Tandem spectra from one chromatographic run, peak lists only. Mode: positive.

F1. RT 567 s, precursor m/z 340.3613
strong (>30%): 340.361
medium (5-30%): 88.078
weak (<5%): 97.100 338.349

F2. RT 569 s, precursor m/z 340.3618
strong (>30%): 340.361
medium (5-30%): 88.076 338.344
weak (<5%): 125.097

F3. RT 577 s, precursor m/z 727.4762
strong (>30%): 727.476
medium (5-30%): 589.524 591.528 704.471
weak (<5%): 87.042 184.080 311.297 341.201 704.976 705.980

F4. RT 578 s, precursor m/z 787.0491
strong (>30%): 787.050
medium (5-30%): 184.077 311.303 447.296 785.530
weak (<5%): 117.093 309.281

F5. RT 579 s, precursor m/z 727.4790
strong (>30%): 727.476
medium (5-30%): 589.523 591.542 704.480
weak (<5%): 87.047 164.011 284.270 311.301 591.505 649.422 704.978 707.455

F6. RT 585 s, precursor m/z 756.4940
strong (>30%): 756.496
medium (5-30%): 311.297
weak (<5%): 733.505 733.995

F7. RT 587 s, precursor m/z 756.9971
strong (>30%): 756.997
medium (5-30%): 311.296 755.462
weak (<5%): 261.173 309.286 359.203 733.500 734.011

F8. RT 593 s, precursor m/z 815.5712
strong (>30%): 815.569
medium (5-30%): 133.090 186.123 283.265 309.282 311.299 812.052 812.554

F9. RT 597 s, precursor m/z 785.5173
strong (>30%): 785.519
weak (<5%): 87.044 190.904 200.122 283.263 311.298 312.297 475.292 533.330 649.428 707.479 762.506 763.008 765.507

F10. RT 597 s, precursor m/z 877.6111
strong (>30%): 311.297
medium (5-30%): 133.088 283.265 287.147 312.301

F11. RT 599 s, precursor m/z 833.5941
strong (>30%): 311.298
medium (5-30%): 89.058 133.088 157.105 233.179 283.266 312.298 389.255 447.301 505.341 621.419 737.497
weak (<5%): 115.076 679.471

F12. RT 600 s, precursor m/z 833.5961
strong (>30%): 311.296
medium (5-30%): 115.076 117.090 133.087 157.106 175.137 312.300 505.340 563.384 621.422
weak (<5%): 137.061 186.121 309.281 389.249

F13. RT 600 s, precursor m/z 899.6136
strong (>30%): 311.297 899.609
medium (5-30%): 133.087 177.113 312.301
weak (<5%): 283.270 313.303

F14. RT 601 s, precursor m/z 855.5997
strong (>30%): 311.297
medium (5-30%): 133.086 283.264 312.299
weak (<5%): 89.062 177.115

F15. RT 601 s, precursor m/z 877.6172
strong (>30%): 311.297
medium (5-30%): 133.087 177.115 312.301
weak (<5%): 89.060

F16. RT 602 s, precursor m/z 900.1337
strong (>30%): 311.297
medium (5-30%): 133.088 312.300
weak (<5%): 177.112

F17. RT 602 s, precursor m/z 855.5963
strong (>30%): 311.298
medium (5-30%): 133.088 312.299
weak (<5%): 309.282

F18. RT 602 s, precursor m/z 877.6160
strong (>30%): 311.297
medium (5-30%): 133.087 312.302
weak (<5%): 177.111

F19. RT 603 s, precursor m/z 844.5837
strong (>30%): 311.298 844.589
medium (5-30%): 133.085 283.263 312.301 389.248 841.546 842.555
weak (<5%): 117.097 679.479

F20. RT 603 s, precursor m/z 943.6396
strong (>30%): 311.298 943.629
medium (5-30%): 89.062 133.088 177.111 312.299 856.079
weak (<5%): 309.281

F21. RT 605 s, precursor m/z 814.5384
strong (>30%): 311.298 814.538
medium (5-30%): 133.085 312.302 417.255 533.322 811.549 812.057 812.557
weak (<5%): 87.046 283.267 475.285 707.455 791.541

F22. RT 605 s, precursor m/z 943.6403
strong (>30%): 311.297
medium (5-30%): 133.087 312.299 943.630
weak (<5%): 855.563

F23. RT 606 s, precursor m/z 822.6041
strong (>30%): 311.296
medium (5-30%): 108.086 115.073 117.089 133.082 137.107 157.123 175.133 283.260 312.301

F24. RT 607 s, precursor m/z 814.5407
strong (>30%): 311.298 814.538
medium (5-30%): 312.299 475.289 811.548 812.052 812.553
weak (<5%): 133.089 177.112 200.123 283.263 417.248 533.338 591.377

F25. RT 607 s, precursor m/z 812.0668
strong (>30%): 311.298
medium (5-30%): 133.088 312.299 417.250 475.294 533.334 591.374 791.526
weak (<5%): 283.267

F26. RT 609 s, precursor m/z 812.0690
strong (>30%): 311.297
medium (5-30%): 312.298 791.534
weak (<5%): 133.082 283.267 417.249

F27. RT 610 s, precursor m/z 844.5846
strong (>30%): 311.297 312.301
medium (5-30%): 89.062 133.087 283.264 844.579
weak (<5%): 117.092 313.301 841.044

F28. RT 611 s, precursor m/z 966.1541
strong (>30%): 311.297 966.148
medium (5-30%): 133.087 312.300 878.093 878.584
weak (<5%): 177.112

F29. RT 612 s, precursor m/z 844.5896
strong (>30%): 311.298
medium (5-30%): 133.086 283.267 312.300
weak (<5%): 281.250 842.033

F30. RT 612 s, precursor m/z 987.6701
strong (>30%): 311.298
medium (5-30%): 133.087 177.111 312.299 899.609 900.106 900.619
weak (<5%): 309.281 401.365

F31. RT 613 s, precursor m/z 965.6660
strong (>30%): 311.297
medium (5-30%): 133.088 312.302 878.084 878.600
weak (<5%): 311.249 877.590

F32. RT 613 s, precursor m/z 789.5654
strong (>30%): 311.296
medium (5-30%): 133.087 255.230 312.300
weak (<5%): 177.113 267.273 313.307 785.514 786.019

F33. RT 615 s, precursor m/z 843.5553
strong (>30%): 311.297 843.562
medium (5-30%): 87.044 312.300 533.330 840.539 841.053 841.539
weak (<5%): 89.059 591.378 649.418 707.459 840.020 841.586

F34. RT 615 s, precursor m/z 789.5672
strong (>30%): 311.297
medium (5-30%): 133.086 309.282 312.305 331.182 786.024 786.507 787.519
weak (<5%): 177.115 787.030

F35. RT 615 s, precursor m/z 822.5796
strong (>30%): 311.297 312.301
medium (5-30%): 87.045 108.088 117.094 133.083 137.109 175.132 233.174 313.307
weak (<5%): 99.082 115.074 157.126 312.273

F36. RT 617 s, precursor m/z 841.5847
strong (>30%): 311.298
medium (5-30%): 133.083 157.123 200.124 203.129 312.302 475.290 533.333 591.376 649.428 707.455 765.497 839.539 840.040

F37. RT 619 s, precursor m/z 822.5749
strong (>30%): 311.297
medium (5-30%): 87.043 99.083 108.086 115.077 133.087 157.123 283.265 312.303 819.026 820.034
weak (<5%): 117.092 175.133 267.270

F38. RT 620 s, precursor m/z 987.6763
strong (>30%): 311.297
medium (5-30%): 133.086 177.114 283.266 309.281 312.300 900.109 900.595 902.087

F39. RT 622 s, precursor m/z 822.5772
strong (>30%): 311.296
medium (5-30%): 115.079 133.088 227.200 255.233 283.265 309.280 312.298 313.305 819.536 820.022 821.040
weak (<5%): 175.132 267.273

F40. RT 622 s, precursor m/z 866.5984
strong (>30%): 311.297
medium (5-30%): 89.061 133.089 255.235 283.266 284.270 312.302 863.059 863.554 864.035
weak (<5%): 227.203 862.559 864.552 865.057

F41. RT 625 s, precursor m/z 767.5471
strong (>30%): 311.297
medium (5-30%): 89.060 133.088 255.233 283.265 312.300
weak (<5%): 243.125 284.269

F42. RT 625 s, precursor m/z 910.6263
strong (>30%): 311.295
medium (5-30%): 133.088 227.202 255.233 281.246 283.264 309.282 312.299 906.580 907.071 907.567 908.055 908.567 909.062

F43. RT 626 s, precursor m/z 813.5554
strong (>30%): 255.234 283.265 311.297
medium (5-30%): 87.046 89.061 133.086 227.202 284.268 312.300 811.551 812.048
weak (<5%): 177.114 256.237

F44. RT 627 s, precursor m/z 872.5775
strong (>30%): 311.296 872.580
medium (5-30%): 133.088 227.203 255.234 283.265 284.267 309.280 475.291 533.335 591.377 649.421 870.597 871.067

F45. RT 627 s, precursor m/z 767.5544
strong (>30%): 255.234 283.266 311.297
medium (5-30%): 89.062 133.087 177.113 225.117 227.207 256.232 284.265 312.300 467.378

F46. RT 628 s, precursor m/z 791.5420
strong (>30%): 255.233 283.265 311.296
medium (5-30%): 133.087 137.063 177.115 227.204 256.238 284.268 309.281 312.298 331.178 789.536
weak (<5%): 419.221

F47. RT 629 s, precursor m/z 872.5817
strong (>30%): 255.234 311.297 872.580
medium (5-30%): 87.043 133.087 281.247 283.264 309.281 312.300 591.372 791.514 792.012 870.561 871.061

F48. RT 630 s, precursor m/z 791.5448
strong (>30%): 255.235 283.266 311.297
medium (5-30%): 89.060 133.087 177.116 227.204 256.236 284.268 312.301 789.534 790.039
weak (<5%): 134.092

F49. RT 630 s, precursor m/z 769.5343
strong (>30%): 227.202 255.233 283.266 311.298
medium (5-30%): 89.061 133.087 228.203 243.125 256.237 284.267 312.298 313.311 767.528 768.027

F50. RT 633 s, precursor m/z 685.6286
strong (>30%): 384.329 386.344 387.347
medium (5-30%): 355.301 385.330 401.356 402.356 403.373 667.617 668.626
weak (<5%): 105.071 131.086 404.374

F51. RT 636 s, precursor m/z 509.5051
strong (>30%): 254.249 282.281
medium (5-30%): 226.220 243.245 253.264 255.250 271.275 283.283 284.286 299.305 300.316 310.313 336.802 381.803

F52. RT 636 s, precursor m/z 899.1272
strong (>30%): 307.265 309.281 311.295
medium (5-30%): 89.061 133.086 269.252 283.263 310.285 312.302 417.250 707.459 896.582 897.080 897.568

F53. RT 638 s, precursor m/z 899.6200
strong (>30%): 309.281 311.295
medium (5-30%): 133.085 269.254 283.265 307.265 310.282 312.302 419.233 533.331 707.455 896.584 897.083 897.578

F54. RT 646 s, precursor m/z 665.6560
strong (>30%): 381.387 383.403 647.648 648.652
medium (5-30%): 100.113 117.141 364.360 366.377 382.391 384.409 386.351 495.273 649.650 663.461

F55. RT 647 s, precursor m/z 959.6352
strong (>30%): 283.265
medium (5-30%): 133.086 284.268 309.283 311.296 959.622
weak (<5%): 177.114 255.232 957.116

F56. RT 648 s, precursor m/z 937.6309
strong (>30%): 283.265
medium (5-30%): 133.086 177.113 284.269 309.279 311.297
weak (<5%): 255.234

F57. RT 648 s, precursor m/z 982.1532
strong (>30%): 283.265 982.140
medium (5-30%): 133.086 284.268 309.280 311.297
weak (<5%): 89.061 177.111 255.232

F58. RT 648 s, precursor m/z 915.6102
strong (>30%): 283.265 915.598
medium (5-30%): 133.087 177.113 255.234 284.268 311.296
weak (<5%): 309.284

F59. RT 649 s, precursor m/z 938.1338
strong (>30%): 283.265
medium (5-30%): 133.086 284.268 309.281 311.296
weak (<5%): 89.060 177.115 255.234

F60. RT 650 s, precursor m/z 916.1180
strong (>30%): 283.265
medium (5-30%): 133.087 255.232 284.269 311.297

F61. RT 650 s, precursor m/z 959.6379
strong (>30%): 283.265 959.625
medium (5-30%): 133.087 177.114 284.268 309.280 311.297
weak (<5%): 255.233

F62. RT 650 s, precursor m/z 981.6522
strong (>30%): 283.265
medium (5-30%): 133.086 284.269 309.280 311.296
weak (<5%): 177.114

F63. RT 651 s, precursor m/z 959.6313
strong (>30%): 283.265 959.624
medium (5-30%): 133.087 177.114 255.235 284.269 309.282 311.296

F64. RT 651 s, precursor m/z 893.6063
strong (>30%): 283.265
medium (5-30%): 133.087 284.269 311.296
weak (<5%): 255.235

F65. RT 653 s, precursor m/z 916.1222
strong (>30%): 283.265
medium (5-30%): 133.087 255.233 284.268 311.298
weak (<5%): 177.113

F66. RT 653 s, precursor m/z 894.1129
strong (>30%): 283.265
medium (5-30%): 133.087 255.233 284.268 311.297

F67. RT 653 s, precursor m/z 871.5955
strong (>30%): 283.265
medium (5-30%): 133.087 284.268 311.295
weak (<5%): 177.113

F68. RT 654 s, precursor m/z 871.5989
strong (>30%): 283.265
medium (5-30%): 133.087 284.268 311.296
weak (<5%): 255.233

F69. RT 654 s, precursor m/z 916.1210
strong (>30%): 283.265
medium (5-30%): 133.086 255.233 284.268 311.295
weak (<5%): 309.281

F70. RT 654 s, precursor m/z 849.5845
strong (>30%): 283.265
medium (5-30%): 133.087 255.233 284.268
weak (<5%): 311.297

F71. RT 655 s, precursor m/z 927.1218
strong (>30%): 283.265
medium (5-30%): 133.086 255.233 284.269 309.281 311.296
weak (<5%): 923.574

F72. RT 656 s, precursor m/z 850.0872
strong (>30%): 283.265
medium (5-30%): 133.086 255.233 284.268 311.296

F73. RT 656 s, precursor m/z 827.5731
strong (>30%): 283.265
medium (5-30%): 133.086 255.233 284.268 311.294

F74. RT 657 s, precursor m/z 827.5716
strong (>30%): 283.265
medium (5-30%): 133.086 255.235 284.268
weak (<5%): 311.296

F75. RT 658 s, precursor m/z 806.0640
strong (>30%): 283.265
medium (5-30%): 133.087 284.269 311.296
weak (<5%): 255.234

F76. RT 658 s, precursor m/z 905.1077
strong (>30%): 283.265
medium (5-30%): 133.086 255.232 284.269 309.282 311.296 901.564
weak (<5%): 89.061 177.114 310.285 525.290

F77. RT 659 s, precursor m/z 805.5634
strong (>30%): 283.265
medium (5-30%): 133.086 284.267 311.295
weak (<5%): 89.060 255.235

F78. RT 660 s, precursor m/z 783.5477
strong (>30%): 283.265
medium (5-30%): 133.086 255.231 284.269 311.295

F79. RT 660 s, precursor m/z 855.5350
strong (>30%): 283.265 855.536
medium (5-30%): 133.087 255.234 284.269 309.280 311.295
weak (<5%): 339.098

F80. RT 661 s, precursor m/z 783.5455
strong (>30%): 283.265
medium (5-30%): 133.088 255.233 284.269 311.298

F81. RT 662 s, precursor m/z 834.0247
strong (>30%): 283.265 834.022
medium (5-30%): 133.087 255.233 284.267 309.280 311.295

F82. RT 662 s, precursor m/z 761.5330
strong (>30%): 283.265
medium (5-30%): 133.087 255.234 284.270 311.296

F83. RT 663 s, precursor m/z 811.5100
strong (>30%): 283.265 811.508
medium (5-30%): 133.086 255.233 284.270 311.296
weak (<5%): 251.047 309.282

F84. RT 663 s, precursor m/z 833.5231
strong (>30%): 283.265 833.522
medium (5-30%): 133.087 255.231 284.267 309.282 311.296
weak (<5%): 87.044 251.039

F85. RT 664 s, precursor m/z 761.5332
strong (>30%): 283.265
medium (5-30%): 133.087 255.237 284.268 311.299
weak (<5%): 239.239

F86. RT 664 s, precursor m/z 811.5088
strong (>30%): 283.265 811.509
medium (5-30%): 133.087 255.233 284.270 309.281 311.292 339.098
weak (<5%): 251.041 295.071

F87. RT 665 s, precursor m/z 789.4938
strong (>30%): 283.265 789.492
medium (5-30%): 177.116 251.046 284.267 295.075 309.280 311.297
weak (<5%): 133.085 339.093

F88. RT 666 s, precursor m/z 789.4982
strong (>30%): 283.265 789.499
medium (5-30%): 81.072 123.116 283.205 284.270 309.283 311.297 471.170 762.014
weak (<5%): 255.233 339.101 427.152 786.025

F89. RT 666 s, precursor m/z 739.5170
strong (>30%): 283.265
medium (5-30%): 133.081 177.113 284.269 311.298
weak (<5%): 255.236

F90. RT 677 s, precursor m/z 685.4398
strong (>30%): 685.435
weak (<5%): 386.352

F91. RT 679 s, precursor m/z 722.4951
strong (>30%): 495.269 551.332 552.334 607.393 608.397 663.455 664.459 685.439
medium (5-30%): 439.206 496.272 553.335 578.523 665.462 686.447

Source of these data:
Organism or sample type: Leptospira
Acquired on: maXis
Study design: Three Leptospira strains were grown in two media, a minimal medium and a medium with vitamin B12, to compare their metabolite profiles. Blanks and standard mixes were run alongside the cultures.
Method: C18 LC-MS/MS positive mode, maXis
Medium: medium with vitamin B12
Strain: Paris
Study: Leptospira-media-test
Tags: Leptospira media
